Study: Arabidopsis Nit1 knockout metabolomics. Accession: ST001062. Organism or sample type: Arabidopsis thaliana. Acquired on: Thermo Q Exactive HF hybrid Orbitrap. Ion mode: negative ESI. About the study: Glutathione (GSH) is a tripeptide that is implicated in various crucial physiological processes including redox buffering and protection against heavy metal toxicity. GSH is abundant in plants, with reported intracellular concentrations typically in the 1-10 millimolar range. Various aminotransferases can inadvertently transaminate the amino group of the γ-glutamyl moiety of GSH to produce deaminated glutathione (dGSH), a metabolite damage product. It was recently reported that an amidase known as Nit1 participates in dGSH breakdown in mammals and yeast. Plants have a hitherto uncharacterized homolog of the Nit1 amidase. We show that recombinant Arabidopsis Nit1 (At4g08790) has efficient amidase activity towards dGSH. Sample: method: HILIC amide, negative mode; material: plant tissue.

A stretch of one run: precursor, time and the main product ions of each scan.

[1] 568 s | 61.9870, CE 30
m/z=61.987, ab=1.00

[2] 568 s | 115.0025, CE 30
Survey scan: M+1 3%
m/z=115.002, ab=0.07;
m/z=90.882, ab=0.06;
m/z=89.937, ab=0.05;
m/z=71.013, ab=1.00

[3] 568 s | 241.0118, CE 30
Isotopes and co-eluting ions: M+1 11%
m/z=241.012, ab=1.00;
m/z=218.275, ab=0.03;
m/z=197.056, ab=0.02;
m/z=195.028, ab=0.02;
m/z=173.104, ab=0.45;
m/z=156.077, ab=0.05;
m/z=155.034, ab=0.02;
m/z=131.082, ab=0.36;
m/z=117.918, ab=0.01;
m/z=96.968, ab=0.08;
m/z=96.008, ab=0.01;
m/z=78.958, ab=0.34

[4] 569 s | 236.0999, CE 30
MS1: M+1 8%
m/z=74.024, ab=0.02;
m/z=61.987, ab=1.00

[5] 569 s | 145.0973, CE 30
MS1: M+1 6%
m/z=145.097, ab=1.00;
m/z=127.051, ab=0.01;
m/z=97.076, ab=0.01

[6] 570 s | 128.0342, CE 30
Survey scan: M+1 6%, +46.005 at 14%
m/z=128.034, ab=1.00;
m/z=97.588, ab=0.02

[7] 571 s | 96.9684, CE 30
m/z=96.968, ab=0.16;
m/z=78.958, ab=1.00

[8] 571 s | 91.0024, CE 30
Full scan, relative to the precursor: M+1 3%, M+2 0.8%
m/z=88.024, ab=1.00;
m/z=72.494, ab=0.89

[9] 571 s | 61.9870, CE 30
m/z=61.987, ab=1.00

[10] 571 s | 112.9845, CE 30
m/z=84.459, ab=0.82;
m/z=80.192, ab=0.87;
m/z=72.226, ab=0.87;
m/z=68.994, ab=1.00;
m/z=55.369, ab=0.73;
m/z=52.370, ab=0.76;
m/z=50.887, ab=0.83

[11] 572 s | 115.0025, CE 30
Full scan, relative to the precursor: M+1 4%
m/z=115.003, ab=0.14;
m/z=71.013, ab=1.00;
m/z=69.935, ab=0.03

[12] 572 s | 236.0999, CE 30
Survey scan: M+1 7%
m/z=115.014, ab=0.04;
m/z=74.024, ab=0.03;
m/z=61.987, ab=1.00

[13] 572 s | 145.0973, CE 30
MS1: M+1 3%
m/z=145.097, ab=1.00;
m/z=127.050, ab=0.06;
m/z=121.797, ab=0.03;
m/z=88.966, ab=0.03;
m/z=50.428, ab=0.03

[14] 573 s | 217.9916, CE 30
m/z=133.013, ab=1.00;
m/z=115.003, ab=0.22;
m/z=71.013, ab=0.02

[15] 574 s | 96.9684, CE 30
m/z=96.968, ab=0.16;
m/z=78.958, ab=1.00

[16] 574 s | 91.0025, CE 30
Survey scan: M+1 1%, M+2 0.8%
m/z=58.330, ab=1.00

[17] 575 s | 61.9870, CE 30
m/z=61.987, ab=1.00

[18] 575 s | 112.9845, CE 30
m/z=92.860, ab=1.00

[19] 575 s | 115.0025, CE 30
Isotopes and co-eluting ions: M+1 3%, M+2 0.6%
m/z=115.003, ab=0.09;
m/z=71.013, ab=1.00;
m/z=65.909, ab=0.05;
m/z=51.998, ab=0.04

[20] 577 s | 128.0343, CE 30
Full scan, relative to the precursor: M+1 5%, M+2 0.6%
m/z=128.034, ab=1.00;
m/z=52.904, ab=0.02

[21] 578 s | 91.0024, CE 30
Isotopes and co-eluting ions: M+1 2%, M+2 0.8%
m/z=87.679, ab=0.97;
m/z=81.262, ab=0.86;
m/z=79.282, ab=0.92;
m/z=78.084, ab=0.94;
m/z=77.719, ab=1.00

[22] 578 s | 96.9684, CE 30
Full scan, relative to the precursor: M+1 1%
m/z=96.968, ab=0.16;
m/z=78.958, ab=1.00

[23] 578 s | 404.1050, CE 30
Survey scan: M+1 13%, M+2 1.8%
m/z=61.987, ab=1.00

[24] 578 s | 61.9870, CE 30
m/z=61.987, ab=1.00

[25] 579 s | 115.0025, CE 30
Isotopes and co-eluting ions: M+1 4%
m/z=115.003, ab=0.10;
m/z=95.930, ab=0.06;
m/z=71.013, ab=1.00;
m/z=53.067, ab=0.05

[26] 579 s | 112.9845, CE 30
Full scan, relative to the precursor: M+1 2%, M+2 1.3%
m/z=99.781, ab=1.00;
m/z=58.797, ab=0.85

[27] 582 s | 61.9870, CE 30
m/z=61.987, ab=1.00

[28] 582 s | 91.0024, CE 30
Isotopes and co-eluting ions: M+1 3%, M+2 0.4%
m/z=58.194, ab=1.00;
m/z=52.521, ab=0.97

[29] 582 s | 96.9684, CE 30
m/z=96.968, ab=0.16;
m/z=78.958, ab=1.00

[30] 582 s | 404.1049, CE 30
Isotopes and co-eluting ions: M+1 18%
m/z=355.074, ab=0.02;
m/z=275.088, ab=0.02;
m/z=216.932, ab=0.04;
m/z=216.907, ab=0.05;
m/z=128.034, ab=0.04;
m/z=112.092, ab=0.02;
m/z=61.987, ab=1.00
